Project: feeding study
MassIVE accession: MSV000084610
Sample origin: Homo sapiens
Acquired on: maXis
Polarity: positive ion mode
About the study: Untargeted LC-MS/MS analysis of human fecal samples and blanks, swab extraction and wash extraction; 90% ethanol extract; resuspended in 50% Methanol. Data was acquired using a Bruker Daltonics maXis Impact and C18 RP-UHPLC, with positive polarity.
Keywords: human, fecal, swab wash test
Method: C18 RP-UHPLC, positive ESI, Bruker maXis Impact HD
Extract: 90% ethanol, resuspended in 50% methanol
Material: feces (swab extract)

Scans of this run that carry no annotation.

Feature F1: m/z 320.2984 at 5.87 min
320.2975   999, 137.0605   238, 80.0509   113, 165.0918   67, 123.0821   65
203.1086   45, 81.0701   44, 139.1154   44, 138.0650   44, 141.0630   40
180.1104   35, 137.0994   33, 112.0795   29, 175.0324   28

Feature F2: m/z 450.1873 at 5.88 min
362.1371   999, 266.0448   819, 290.1173   587, 280.0606   459, 292.0598   449
408.1418   394, 336.1205   347, 240.0296   249, 363.1410   233, 361.1304   146
325.2483   141, 291.1201   135, 293.0633   108, 316.1323   108

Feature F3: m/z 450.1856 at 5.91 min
362.1342   999, 266.0432   679, 290.1152   667, 292.0572   603, 280.0574   499
408.1414   450, 336.1176   254, 240.0284   249, 291.1187   181, 363.1371   144
292.0961   141, 267.0456   138, 281.0631   120, 361.1258   116

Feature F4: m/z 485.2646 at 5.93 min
162.1110   999, 163.1140   118, 426.1902   111, 324.1594   43, 427.1896   28
223.0908   27, 342.1726   25, 103.0386   21

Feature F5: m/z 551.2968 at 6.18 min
551.2982   999, 453.3322   118, 317.2076   90, 189.1625   83, 217.1548   61
471.3428   60, 407.3282   55, 135.1162   50, 412.1846   49, 235.1665   47
263.1613   45, 454.3348   44, 177.1612   43, 175.1469   41

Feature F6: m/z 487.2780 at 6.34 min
162.1099   999, 428.2039   131, 163.1160   110, 209.0771   79, 103.0385   48
173.0751   47, 326.1741   46, 429.2103   45, 181.0830   39, 197.0800   39
123.0403   38, 344.1914   34, 121.0990   31, 99.0451   30

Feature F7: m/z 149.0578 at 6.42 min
105.0327   999, 77.0375   284, 149.0585   196, 95.0485   189, 106.0354   145
78.0421   39, 91.0526   34, 107.0727   27

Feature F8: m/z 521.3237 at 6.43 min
203.1783   999, 337.1008   879, 175.1481   533, 121.0999   466, 161.1307   441
149.1314   411, 189.1610   403, 135.1159   359, 201.1589   333, 133.1004   317
147.1149   297, 187.1460   290, 215.1761   260, 217.1942   247

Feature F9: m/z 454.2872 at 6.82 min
313.2710   999, 314.2720   277, 282.2744   139, 209.0757   108, 123.0407   94
123.0795   88, 97.0638   84, 267.1204   71, 223.0900   71, 181.0815   70
137.0536   68, 315.2747   63, 237.1076   62, 165.0478   61

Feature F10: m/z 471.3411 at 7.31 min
471.3407   999, 317.2086   132, 189.1621   104, 235.1667   90, 135.1154   81
149.0938   65, 217.1548   56, 407.3277   55, 175.1460   54, 425.3373   45
271.2027   44, 263.1612   35, 161.1300   35, 318.2113   33

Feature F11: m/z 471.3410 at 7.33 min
471.3399   999, 189.1614   186, 209.0748   183, 317.2074   161, 235.1666   160
181.0810   133, 123.0405   115, 149.0940   114, 123.0784   113, 193.0812   85
119.0842   82, 135.1159   80, 179.1035   79, 107.0861   76

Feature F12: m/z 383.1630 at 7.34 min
209.0762   999, 107.0848   986, 123.0780   791, 237.1072   687, 223.0913   677
381.1839   600, 255.1126   597, 137.0970   550, 163.1104   523, 137.0586   503
97.0605   500, 177.0879   493, 235.1240   480, 179.1032   456

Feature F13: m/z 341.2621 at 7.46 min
341.2620   999, 209.0742   377, 123.0800   228, 183.0619   159, 109.1001   136
123.0390   105, 137.0949   92, 157.0164   72, 81.0683   70, 107.0845   69
97.0654   62, 125.0948   61, 151.1114   61, 311.1086   60

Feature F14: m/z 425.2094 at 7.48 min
123.0392   999, 237.1043   935, 179.1004   871, 223.0929   847, 193.0833   842
123.0787   778, 85.0270   740, 97.0638   669, 121.0998   658, 423.1954   613
107.0849   599, 123.1163   565, 207.0965   541, 293.1306   536

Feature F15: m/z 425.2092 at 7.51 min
209.0746   999, 123.0791   933, 123.0400   805, 235.1299   705, 237.1064   682
295.1439   668, 223.0909   645, 193.0813   585, 137.0543   574, 179.1037   562
181.0790   551, 149.0943   531, 85.0260   525, 121.0994   505

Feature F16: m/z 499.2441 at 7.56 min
497.3123   999, 195.0980   270, 123.0411   258, 209.0764   248, 181.0820   240
123.0791   238, 197.0761   219, 267.1166   205, 237.1082   190, 253.1007   189
179.1016   177, 151.0729   166, 155.0085   161, 98.9846   161

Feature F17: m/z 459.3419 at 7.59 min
165.0888   999, 137.0552   120, 166.0924   117, 123.0399   103, 197.0760   86
123.0787   79, 255.1158   63, 181.0825   60, 237.1093   60, 457.3116   57
205.1211   56, 119.0847   53, 137.0928   53, 183.0599   53

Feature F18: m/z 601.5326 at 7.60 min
265.2496   999, 283.2599   909, 247.2391   724, 149.1301   242, 177.1619   209
167.1404   206, 284.2644   198, 137.0557   195, 163.1440   193, 135.1154   183
209.0766   182, 143.1048   175, 139.1113   175, 123.0389   173

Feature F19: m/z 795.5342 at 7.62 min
795.5345   999, 123.0393   22, 181.0814   19, 209.0763   18, 197.0759   18
137.0542   18, 237.1051   16, 195.0963   16, 255.1158   14, 403.1896   14
253.0999   13, 793.4060   13, 179.0673   12, 113.0600   11

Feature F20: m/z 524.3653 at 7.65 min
184.0712   999, 104.1060   216, 524.3647   148, 185.0738   73, 124.9983   66
341.2987   56, 506.3528   49, 86.0962   42, 279.1162   26, 223.0912   25
267.1181   25, 133.0840   25, 258.1078   24, 209.0747   24

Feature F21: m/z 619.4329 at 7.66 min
619.4321   999, 539.9990   53, 477.9863   21, 558.0078   19, 455.9836   14
123.0395   14, 393.9658   14, 475.9909   11, 329.1543   11, 413.9698   10
137.0551   10, 209.0761   10, 97.0632   10, 197.0747   9

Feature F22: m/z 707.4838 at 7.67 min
707.4838   999, 123.0399   21, 181.0810   13, 197.0776   13, 209.0736   12
237.1051   11, 255.1175   11, 137.0558   10, 195.0974   9, 329.1531   8
123.0784   8, 139.0736   8, 399.1918   7, 705.3707   7

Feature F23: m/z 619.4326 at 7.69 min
619.4318   999, 539.9995   49, 477.9840   17, 558.0130   17, 475.9869   14
393.9661   12, 209.0750   11, 455.9851   9, 123.0403   8, 197.0753   8
415.9724   8, 223.0947   7, 413.9717   7, 137.0547   7

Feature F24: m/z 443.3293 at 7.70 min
443.3293   999, 163.1460   207, 203.1769   186, 229.1923   175, 95.0846   162
161.1302   158, 121.0993   155, 175.1460   151, 135.1151   151, 215.1768   145
149.1304   142, 133.0995   125, 147.1151   115, 107.0846   115

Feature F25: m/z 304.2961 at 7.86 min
304.2961   999, 80.0485   218, 123.0781   27, 109.0641   22, 99.0426   17
131.0006   17, 119.0838   15, 180.0996   15, 124.0791   15, 121.0978   15
302.2992   14, 91.0536   13, 147.1144   13, 96.0423   12

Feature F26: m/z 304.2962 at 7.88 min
304.2960   999, 80.0489   208, 123.0805   11, 109.0641   7, 135.1159   7
123.0397   7, 121.0989   6, 107.0838   6, 95.0869   6, 177.1261   6
125.0574   6, 81.0670   6

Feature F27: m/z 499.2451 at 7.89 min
195.0959   999, 181.0802   930, 123.0407   897, 295.1497   877, 197.0769   842
237.1058   717, 209.0742   697, 223.0927   691, 123.0786   666, 267.1142   554
293.1309   529, 177.0875   480, 211.0913   476, 251.1216   470

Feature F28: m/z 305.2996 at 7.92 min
305.3003   999, 80.0490   904, 81.0512   76, 123.0808   51, 95.0832   39
121.0994   31, 180.1017   30, 111.0794   30, 207.0952   29, 188.1537   29
251.0829   28, 97.0648   27, 249.1069   26, 85.1029   25

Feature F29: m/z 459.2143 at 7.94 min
457.3456   999, 165.0884   482, 123.0397   403, 255.1155   214, 181.0811   213
183.0622   190, 113.0583   144, 123.0779   143, 137.0540   133, 237.1111   124
209.0783   120, 193.0811   118, 137.0940   115, 251.1186   108

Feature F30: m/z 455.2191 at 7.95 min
123.0393   999, 209.0742   779, 137.0551   515, 267.1146   408, 251.1211   397
237.1070   370, 95.0836   360, 139.0720   350, 123.1137   323, 197.0800   309
109.0636   306, 137.0941   298, 123.0772   279, 177.0869   279
